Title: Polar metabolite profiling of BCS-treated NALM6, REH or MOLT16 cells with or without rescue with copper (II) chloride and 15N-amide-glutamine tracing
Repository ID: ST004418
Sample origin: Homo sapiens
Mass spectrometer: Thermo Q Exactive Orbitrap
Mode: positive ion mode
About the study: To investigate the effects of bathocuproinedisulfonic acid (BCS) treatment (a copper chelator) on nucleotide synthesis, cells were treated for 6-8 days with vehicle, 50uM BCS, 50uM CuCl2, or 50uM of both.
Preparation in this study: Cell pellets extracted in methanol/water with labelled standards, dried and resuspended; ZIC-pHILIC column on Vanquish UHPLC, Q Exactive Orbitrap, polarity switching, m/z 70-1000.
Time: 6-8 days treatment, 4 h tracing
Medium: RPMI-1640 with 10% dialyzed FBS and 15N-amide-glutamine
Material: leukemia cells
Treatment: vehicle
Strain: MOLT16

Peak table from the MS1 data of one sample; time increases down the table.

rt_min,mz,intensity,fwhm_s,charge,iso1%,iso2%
9.59,392.100,1.7e5,9,-,-,-
9.59,79.043,1.7e5,16,-,-,-
9.59,470.113,1.5e5,13,-,-,-
9.59,128.144,1.4e5,34,-,-,-
9.62,116.071,7.9e5,9,-,-,-
9.62,238.045,6.2e5,13,-,-,-
9.62,241.081,5.6e5,17,-,-,-
9.62,201.088,4.2e5,7,-,-,-
9.62,89.055,3.4e5,15,-,-,-
9.62,222.097,3.4e5,28,-,-,-
9.62,90.091,2.2e5,45,-,-,-
9.62,433.330,1.4e5,9,-,-,-
9.64,198.052,4.8e5,15,-,-,-
9.64,222.029,3.9e5,13,-,-,-
9.64,317.082,2.6e5,10,-,-,-
9.64,239.148,2.5e5,74,-,-,-
9.64,145.069,1.6e5,23,-,-,-
9.64,558.165,1.5e5,12,-,-,-
9.64,407.114,1.3e5,9,-,-,-
9.64,147.092,1.3e5,9,-,-,-
9.64,251.185,1.2e5,36,-,-,-
9.67,185.071,8.9e5,17,-,-,-
9.67,399.128,3.3e5,10,-,-,-
9.67,86.096,3.1e5,19,-,-,-
9.67,195.123,2.4e5,566,-,-,-
9.67,384.113,2.1e5,12,-,-,-
9.67,247.139,1.9e5,12,-,-,-
9.67,361.123,1.8e5,16,-,-,-
9.67,323.096,1.3e5,16,-,-,-
9.69,98.984,4.9e5,13,-,-,-
9.69,309.226,1.6e5,39,-,-,-
9.69,538.136,1.3e5,12,-,-,-
9.69,461.358,1.3e5,22,-,-,-
9.71,71.073,1.6e5,13,-,-,-
9.71,604.060,1.4e5,7,-,-,-
9.71,432.123,1.2e5,9,-,-,-
9.74,184.085,8.7e5,13,-,-,-
9.74,237.108,5.3e5,20,-,-,-
9.74,184.060,3.5e5,19,-,-,-
9.74,446.067,2.7e5,19,-,-,-
9.74,263.049,1.9e5,10,-,-,-
9.74,660.146,1.6e5,7,-,-,-
9.74,256.263,1.1e5,7,-,-,-
9.76,584.144,3.1e5,23,-,-,-
9.76,298.095,2.3e5,16,-,-,-
9.76,184.009,1.9e5,17,-,-,-
9.76,184.093,1.2e5,10,-,-,-
9.79,136.061,8.3e5,12,-,-,-
9.79,190.082,4.2e5,33,-,-,-
9.79,92.046,2.6e5,15,-,-,-
9.79,159.076,2.1e5,16,-,-,-
9.79,407.080,2.0e5,12,-,-,-
9.79,264.047,2.0e5,17,-,-,-
9.79,184.054,1.7e5,16,-,-,-
9.79,463.119,1.2e5,10,-,-,-
9.79,267.118,1.1e5,13,-,-,-
9.79,436.107,1.1e5,23,-,-,-
9.81,247.092,5.8e5,7,-,-,-
9.81,345.104,3.6e5,12,-,-,-
9.81,218.066,2.9e5,22,-,-,-
9.81,250.104,2.8e5,42,-,-,-
9.81,710.113,2.5e5,10,-,-,-
9.81,691.134,2.0e5,15,-,-,-
9.81,138.055,2.0e5,20,-,-,-
9.81,214.119,1.6e5,35,-,-,-
9.81,377.100,1.5e5,19,-,-,-
9.81,388.133,1.5e5,13,-,-,-
9.81,214.032,1.3e5,19,-,-,-
9.81,229.199,1.3e5,25,-,-,-
9.84,74.024,6.7e5,12,-,-,-
9.84,528.055,4.1e5,18,-,-,-
9.84,126.055,2.8e5,32,-,-,-
9.84,340.026,2.7e5,20,-,-,-
9.84,227.066,2.3e5,47,-,-,-
9.84,227.183,1.8e5,532,-,-,-
9.84,476.114,1.3e5,25,-,-,-
9.84,279.058,1.3e5,13,-,-,-
9.84,135.042,1.3e5,6,-,-,-
9.84,147.029,1.1e5,16,-,-,-
9.86,311.050,4.1e5,13,-,-,-
9.86,570.128,3.4e5,10,-,-,-
9.86,280.101,2.1e5,73,-,-,-
9.86,560.077,2.0e5,12,-,-,-
9.86,267.060,1.5e5,10,-,-,-
9.86,197.056,1.4e5,10,-,-,-
9.86,88.022,1.4e5,45,-,-,-
9.86,279.090,1.2e5,15,-,-,-
9.88,428.092,6.6e5,17,1,22,-
9.88,197.092,3.9e5,48,-,-,-
9.88,543.027,2.9e5,18,-,-,-
9.88,238.092,2.5e5,50,-,-,-
9.88,163.112,1.5e5,41,-,-,-
9.88,462.098,1.5e5,9,-,-,-
9.88,336.139,1.2e5,15,-,-,-
9.88,199.144,1.2e5,31,-,-,-
9.88,146.981,1.1e5,19,-,-,-
9.91,981.138,3.6e5,12,1,47,-
9.91,376.025,2.0e5,12,-,-,-
9.91,475.048,1.9e5,13,-,-,-
9.91,245.065,1.6e5,31,-,-,-
